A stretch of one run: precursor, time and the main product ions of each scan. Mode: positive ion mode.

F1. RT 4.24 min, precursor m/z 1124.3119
**LARGE** 1124.3131
**MEDIUM** 184.1532,211.1459,226.1176,323.1754,337.1112,408.2566,436.2539,437.2574,1086.6171

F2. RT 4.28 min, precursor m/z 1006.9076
**LARGE** 244.1278
**MEDIUM** 245.1346,504.2472,505.2503
**SMALL** 226.1198,323.1755,354.1883,453.2451,552.3138,603.3159

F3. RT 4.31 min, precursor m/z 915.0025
**LARGE** 409.2424,482.2356,596.2760
**MEDIUM** 284.1353,286.1760,296.1628,381.2496,483.2373,522.3269,709.3652

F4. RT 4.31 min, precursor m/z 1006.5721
**LARGE** 244.1278
**MEDIUM** 323.1715,504.2471
**SMALL** 245.1360,261.1232,453.2423,454.2441,505.2560,506.2521,552.3092

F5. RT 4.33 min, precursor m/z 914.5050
**LARGE** 286.1739,381.2502,409.2430,482.2332,596.2756
**MEDIUM** 183.1480,215.1391,354.1790,709.3625,893.4648

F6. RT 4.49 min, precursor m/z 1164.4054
**LARGE** 226.1192,436.2531,453.2462
**MEDIUM** 323.1751,511.2873,564.2820,624.3751,625.3727,927.5034,1086.3016

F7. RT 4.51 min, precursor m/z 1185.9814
**LARGE** 409.2440,1044.5752
**MEDIUM** 381.2523,485.2351,735.4137,735.9053,736.4073,763.4066,893.4716,1045.5854

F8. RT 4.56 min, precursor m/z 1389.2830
**LARGE** 183.1468,211.1432,213.1585,310.2131,423.2973,552.3118,1389.2847
**MEDIUM** 453.2488,1336.4856,1336.7382

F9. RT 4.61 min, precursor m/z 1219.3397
**LARGE** 409.2444,784.9389,862.4756,1143.6459
**MEDIUM** 381.2496,410.2455,426.2349,522.3300,1006.5564,1144.6560

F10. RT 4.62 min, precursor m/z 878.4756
**LARGE** 268.1302
**MEDIUM** 110.0715,157.0959,226.1178,286.1388,339.2011,371.2304,381.2140,399.2218,507.2209

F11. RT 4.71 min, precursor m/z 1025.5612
**LARGE** 226.1194,345.1761
**MEDIUM** 183.1465,198.1230,346.1808,354.1769,436.2531,555.3136,780.4257
**SMALL** 169.1330

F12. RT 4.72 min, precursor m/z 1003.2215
**LARGE** 215.1388
**MEDIUM** 169.1335,211.1422,230.1168,282.1813,409.2468
**SMALL** 197.1308,280.1669,426.2353,496.3147

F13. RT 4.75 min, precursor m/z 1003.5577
**LARGE** 215.1372,226.1202,458.2643
**MEDIUM** 183.1488,211.1445,280.1661,282.1796,327.1723,341.1459,409.2412

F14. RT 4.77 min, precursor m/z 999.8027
**LARGE** 226.1183,458.2599
**MEDIUM** 183.1474,197.1257,215.1350,309.1529,323.1699,327.1634,354.1699,436.2550

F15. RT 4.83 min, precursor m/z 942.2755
**LARGE** 244.1289
**MEDIUM** 147.0782,183.1493,211.1438,226.1174,245.1319,436.2519
**SMALL** 323.1766,341.1450,679.3765

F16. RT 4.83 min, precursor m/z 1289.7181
**LARGE** 345.1761
**MEDIUM** 226.1187,327.1654,346.1838,436.2508,780.4202,781.4343
**SMALL** 198.1197,454.2154,1289.7152

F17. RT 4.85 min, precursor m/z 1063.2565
**LARGE** 226.1171,458.2596
**MEDIUM** 327.1665,436.2561,459.2622
**SMALL** 183.1487,198.1247,227.1206,668.3923,893.5192

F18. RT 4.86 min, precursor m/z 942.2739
**LARGE** 244.1275
**MEDIUM** 101.0745,211.1460,226.1167,242.1485,245.1301,436.2554
**SMALL** 183.1459,323.1714,598.3184

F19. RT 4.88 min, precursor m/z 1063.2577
**LARGE** 226.1181,458.2600
**MEDIUM** 436.2529
**SMALL** 198.1238,217.0921,227.1174,327.1676,408.2578,459.2611,893.5252

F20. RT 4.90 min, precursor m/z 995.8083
**LARGE** 226.1178,458.2587
**MEDIUM** 183.1478,327.1660,436.2554,440.2493,459.2631,893.5078,894.5152
**SMALL** 341.1421

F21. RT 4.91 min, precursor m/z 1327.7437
**LARGE** 458.2599
**MEDIUM** 226.1180,436.2601,459.2688,668.3965,893.5043,1327.7441
**SMALL** 327.1644,440.2496,894.5153

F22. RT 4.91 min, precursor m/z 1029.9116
**LARGE** 226.1166,458.2560
**MEDIUM** 171.1456,183.1516,198.1225,199.1438,211.1451,327.1664,436.2562,459.2607

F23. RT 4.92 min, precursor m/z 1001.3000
**LARGE** 226.1195,341.1453,458.2607
**MEDIUM** 198.1211,323.1401,339.2030,436.2591,459.2614,807.9277,915.4975

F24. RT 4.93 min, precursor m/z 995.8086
**LARGE** 226.1182,458.2609
**MEDIUM** 183.1488,327.1642,341.1458,436.2558,459.2634,893.5094
**SMALL** 323.1706,668.3968

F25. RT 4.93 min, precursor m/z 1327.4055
**LARGE** 458.2616
**MEDIUM** 226.1184,436.2570,459.2660,668.3979,893.5097,894.5062,1327.4049
**SMALL** 327.1652,669.3940

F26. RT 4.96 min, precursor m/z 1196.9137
**LARGE** 226.1193,345.1766
**MEDIUM** 346.1813,436.2593,527.3196,780.4180
**SMALL** 227.1197,327.1664,781.4370,1103.2883

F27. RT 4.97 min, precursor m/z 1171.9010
**LARGE** 244.1300
**MEDIUM** 183.1472,226.1212,245.1322,345.1731,436.2557,454.2692,458.2549,527.3212,679.3774

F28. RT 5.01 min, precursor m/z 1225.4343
**LARGE** 226.1175,458.2612
**MEDIUM** 436.2554,459.2642,668.3960,893.5063,894.5134
**SMALL** 183.1473,327.1661,527.3220

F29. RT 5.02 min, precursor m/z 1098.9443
**LARGE** 226.1182,381.2136
**MEDIUM** 183.1494,199.1402,211.1432,268.1276,286.1426,371.2256,438.2335,452.2880

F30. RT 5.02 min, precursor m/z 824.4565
**LARGE** 226.1179
**MEDIUM** 110.0734,183.1487,211.1422,286.1406,323.1677,381.2229,507.2262,527.3170,814.4155

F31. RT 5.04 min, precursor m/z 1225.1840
**LARGE** 226.1188,458.2598
**MEDIUM** 436.2533,459.2627,668.3983,893.5093
**SMALL** 323.1719,327.1671,527.3234,894.5217

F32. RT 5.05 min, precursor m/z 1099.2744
**LARGE** 226.1173
**MEDIUM** 183.1506,199.1460,211.1418,323.1743,422.2370,436.2565,453.2396,511.2814,624.3752

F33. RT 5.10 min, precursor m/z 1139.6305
**LARGE** 244.1285
**MEDIUM** 211.1422,226.1182,286.1374,323.1694,408.2574,436.2543
**SMALL** 268.1294,598.3025,679.3782

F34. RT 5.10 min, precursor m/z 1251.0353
**LARGE** 458.2592
**MEDIUM** 226.1205,470.2408
**SMALL** 129.1016,198.1340,211.1415,327.1733,436.2582,459.2648,668.3846

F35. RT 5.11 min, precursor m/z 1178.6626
**LARGE** 226.1174,341.1828
**MEDIUM** 183.1491,198.1220,211.1454,511.2939,533.3123,598.3091,624.3763,905.4792

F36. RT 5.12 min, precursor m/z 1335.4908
**LARGE** 458.2611
**MEDIUM** 226.1183,436.2535,459.2598,893.5078
**SMALL** 323.1708,327.1657,569.3437,668.3992,894.5270

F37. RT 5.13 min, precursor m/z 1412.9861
**LARGE** 226.1193,341.1820
**MEDIUM** 323.1734,342.1862,436.2529,440.2493,511.2845,624.3632,1245.6559,1246.6743

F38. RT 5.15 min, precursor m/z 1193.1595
**LARGE** 226.1181,458.2603
**MEDIUM** 227.1191,286.1406,399.2203,436.2561,459.2638,893.5169
**SMALL** 268.1290,668.4023

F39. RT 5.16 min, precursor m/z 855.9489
**LARGE** 211.1463,226.1190
**MEDIUM** 183.1481,198.1244,217.1346,323.1686,339.1984,444.2358,507.2223,640.3760

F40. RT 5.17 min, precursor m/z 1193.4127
**LARGE** 226.1188,458.2606
**MEDIUM** 183.1479,268.1310,381.2135,399.2222,436.2528,459.2618,668.3972,893.5043

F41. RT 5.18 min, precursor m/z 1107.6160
**LARGE** 226.1180
**MEDIUM** 183.1492,211.1406,215.1417,323.1732,354.1801,436.2546,470.2383,511.2846,624.3696

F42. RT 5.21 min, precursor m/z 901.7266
**LARGE** 226.1187
**MEDIUM** 183.1490,197.1280,203.1205,211.1435,309.1552,327.1658,354.1768,436.2551,624.3773

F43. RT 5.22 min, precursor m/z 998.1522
**LARGE** 226.1176
**MEDIUM** 159.0932,183.1483,211.1451,215.1380,268.1269,323.1716,354.1772,436.2538,624.3686

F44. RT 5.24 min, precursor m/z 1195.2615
**LARGE** 226.1184,268.1282,381.2140
**MEDIUM** 183.1466,399.2224,436.2552,598.3100,624.3699,1059.6176,1143.6466

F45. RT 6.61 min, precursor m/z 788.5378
**LARGE** 184.0715
**MEDIUM** 603.5370
**SMALL** 264.2378,267.2760,295.0569,337.2762,341.3067,409.9761,604.5372,605.5359

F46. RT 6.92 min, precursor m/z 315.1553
**LARGE** 275.1533
**MEDIUM** 239.1310,257.1445,293.1655
**SMALL** 149.0612,258.1443,261.1307,276.1528,294.1682,309.1285

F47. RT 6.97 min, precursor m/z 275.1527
**LARGE** 275.1527
**MEDIUM** 239.1292,257.1420
**SMALL** 82.9807,149.0231,159.0686,175.0511,240.1345,257.1939,258.1439

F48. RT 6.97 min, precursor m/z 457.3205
**LARGE** 275.1525
**MEDIUM** 239.1320,257.1428,293.1625
**SMALL** 258.1439,276.1543,277.1598,277.1834,294.1636,311.1792

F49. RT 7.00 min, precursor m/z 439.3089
**LARGE** 275.1508
**MEDIUM** 257.1398,276.1568,293.1644
**SMALL** 239.1255,240.1311,258.1482,294.1603,311.1691,411.3022

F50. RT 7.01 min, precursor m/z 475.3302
**LARGE** 275.1500
**MEDIUM** 239.1320,257.1370,293.1637
**SMALL** 162.8589,258.1438,276.1540,311.1719,311.1969,417.0486

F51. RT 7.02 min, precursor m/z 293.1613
**LARGE** 275.1535
**MEDIUM** 239.1306,293.1642
**SMALL** 172.0793,217.0590,233.1889,257.1398,270.8478,276.1591,277.1577

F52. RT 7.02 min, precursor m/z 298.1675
**LARGE** 275.1517
**MEDIUM** 257.1443,276.1555
**SMALL** 98.9817,143.0386,193.1924,239.1323,258.1421,293.1672,294.1638

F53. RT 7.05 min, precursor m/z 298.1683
**LARGE** 275.1526
**MEDIUM** 239.1320,257.1434,293.1643
**SMALL** 147.0313,180.0283,194.9731,225.0295,276.1606,277.1862

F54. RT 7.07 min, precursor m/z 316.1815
**LARGE** 275.1526
**MEDIUM** 239.1318,257.1412,293.1641
**SMALL** 84.9599,202.0004,258.1412,276.1527,277.1259,277.1594

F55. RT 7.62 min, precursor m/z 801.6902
**LARGE** 184.0723
**MEDIUM** 799.4727
**SMALL** 163.0308,185.0766,284.3145,383.9088,428.9195,456.7128,556.3635,591.8773

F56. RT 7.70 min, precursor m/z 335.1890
**LARGE** 317.1780,335.1880
**MEDIUM** 318.1854
**SMALL** 140.9905,155.0174,170.9980,179.0184,203.0062,214.0386,329.1127

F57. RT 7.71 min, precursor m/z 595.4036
**LARGE** 317.1765,335.1884
**MEDIUM** 318.1804,336.1904
**SMALL** 151.0373,237.0775,301.1464,303.1831,337.1939,469.0879

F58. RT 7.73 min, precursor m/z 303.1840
**LARGE** 303.1848
**MEDIUM** 267.1661,285.1731
**SMALL** 91.0602,113.9649,128.9885,131.0014,251.1815,268.1631,286.1757

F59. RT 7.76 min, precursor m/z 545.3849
**LARGE** 317.1788,335.1899
**MEDIUM** 336.1904
**SMALL** 124.0940,162.9488,185.0798,264.2623,318.1783,337.1925,528.4806

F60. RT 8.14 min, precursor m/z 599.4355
**LARGE** 337.2040
**MEDIUM** 319.1951,338.2090,355.2159
**SMALL** 320.1990,339.2102,356.2089,360.2147,390.3750,531.2621

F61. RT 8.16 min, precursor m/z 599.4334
**LARGE** 337.2045
**MEDIUM** 319.1939,338.2108,355.2144
**SMALL** 260.9887,283.1603,320.1942,321.2211,339.2256,356.2203

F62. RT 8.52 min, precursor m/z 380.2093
**LARGE** 189.0053
**MEDIUM** 153.0209,161.0088,170.9942,185.0128,190.9978,195.0672,199.0264,203.0217,231.0497

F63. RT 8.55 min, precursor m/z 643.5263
**LARGE** 643.5250
**MEDIUM** 184.0714,641.9290
**SMALL** 97.1010,282.2839,339.2844,362.2828,574.9835,625.4566,641.4296

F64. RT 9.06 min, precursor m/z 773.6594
**LARGE** 184.0737
**MEDIUM** 385.2752,633.5911
**SMALL** 93.0724,135.1141,185.0776,217.1936,292.2996,390.2782,634.5875

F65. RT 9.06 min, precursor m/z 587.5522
**LARGE** 587.5479
**MEDIUM** 299.1361
**SMALL** 184.0734,184.8938,284.1212,300.1459,413.2935,413.7956,500.3585,523.2194

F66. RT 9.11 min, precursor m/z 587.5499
**LARGE** 587.5505
**MEDIUM** 558.0150
**SMALL** 160.0869,184.0767,252.0621,279.0287,299.1348,299.1800,375.9870,488.2178

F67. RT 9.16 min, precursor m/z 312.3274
**LARGE** 312.3284
**SMALL** 102.0910,116.1077,128.1069,200.2019,221.8893,228.2311,235.8749,278.8689,281.8665

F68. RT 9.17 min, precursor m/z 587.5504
**LARGE** 587.5530
**SMALL** 116.9885,173.0812,184.0755,234.1586,299.1450,365.1100,449.3375,456.0086,558.0150

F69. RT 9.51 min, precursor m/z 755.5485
**LARGE** 184.0740
**SMALL** 125.0014,233.1810,313.2036,327.2818,395.3517,447.3111,621.4084,737.4966,738.5062

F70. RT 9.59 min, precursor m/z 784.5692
**LARGE** 184.0736
**SMALL** 175.1297,185.0750,389.2472,447.2903,603.5388,643.5310,735.4785

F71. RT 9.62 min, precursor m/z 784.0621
**LARGE** 184.0732
**SMALL** 117.0917,175.1330,185.0825,233.1759,447.3059,505.3322,563.3701,603.5321,737.5068

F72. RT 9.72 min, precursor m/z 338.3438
**LARGE** 114.0912,128.1061,149.1314,149.9489,242.2462
**MEDIUM** 88.0783,152.1463,172.1679,173.9397,198.1839

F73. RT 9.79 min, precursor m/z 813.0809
**LARGE** 184.0731
**MEDIUM** 117.0905,447.2942,505.3438
**SMALL** 186.1247,331.2073,563.3698,621.4283,679.4546,737.5074

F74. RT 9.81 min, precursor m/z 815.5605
**LARGE** 184.0747,815.5589
**MEDIUM** 389.2490
**SMALL** 313.1940,447.2980,505.3317,621.4214,679.4696,737.4967,796.5449

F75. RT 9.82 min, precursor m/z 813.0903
**LARGE** 184.0733
**SMALL** 117.0932,175.1318,186.1217,389.2455,447.2948,505.3429,563.3749,679.4743,795.5516

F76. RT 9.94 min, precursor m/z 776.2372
**LARGE** 299.0641,355.0699,359.0313,371.1015
**MEDIUM** 184.0742,223.0626,281.0509,285.0100,356.0674,429.0937

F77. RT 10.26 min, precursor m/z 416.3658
**LARGE** 151.0762
**MEDIUM** 152.0804,191.1081,416.3671
**SMALL** 79.0547,150.0686,164.0836,165.0922,173.0966,177.0941

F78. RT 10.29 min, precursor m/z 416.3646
**LARGE** 151.0744
**MEDIUM** 191.1071,416.3665
**SMALL** 107.0483,123.0775,150.0668,152.0837,164.0802,177.0893,371.2510

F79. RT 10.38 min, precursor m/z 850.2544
**LARGE** 355.0699,359.0284
**MEDIUM** 285.0097,299.0632,356.0738,429.0888,430.0792
**SMALL** 223.0648,281.0487,371.1015

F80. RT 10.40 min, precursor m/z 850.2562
**LARGE** 355.0703
**MEDIUM** 223.0632,285.0156,299.0626,356.0702,357.0679,359.0348,371.0999,429.0883,430.0985

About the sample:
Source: Homo sapiens
Mass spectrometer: maXis
Study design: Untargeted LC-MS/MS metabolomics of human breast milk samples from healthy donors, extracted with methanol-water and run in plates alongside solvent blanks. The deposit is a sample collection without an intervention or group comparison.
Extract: methanol-water (4:1)
Material: breast milk
Method: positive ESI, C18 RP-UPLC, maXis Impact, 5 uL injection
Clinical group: healthy
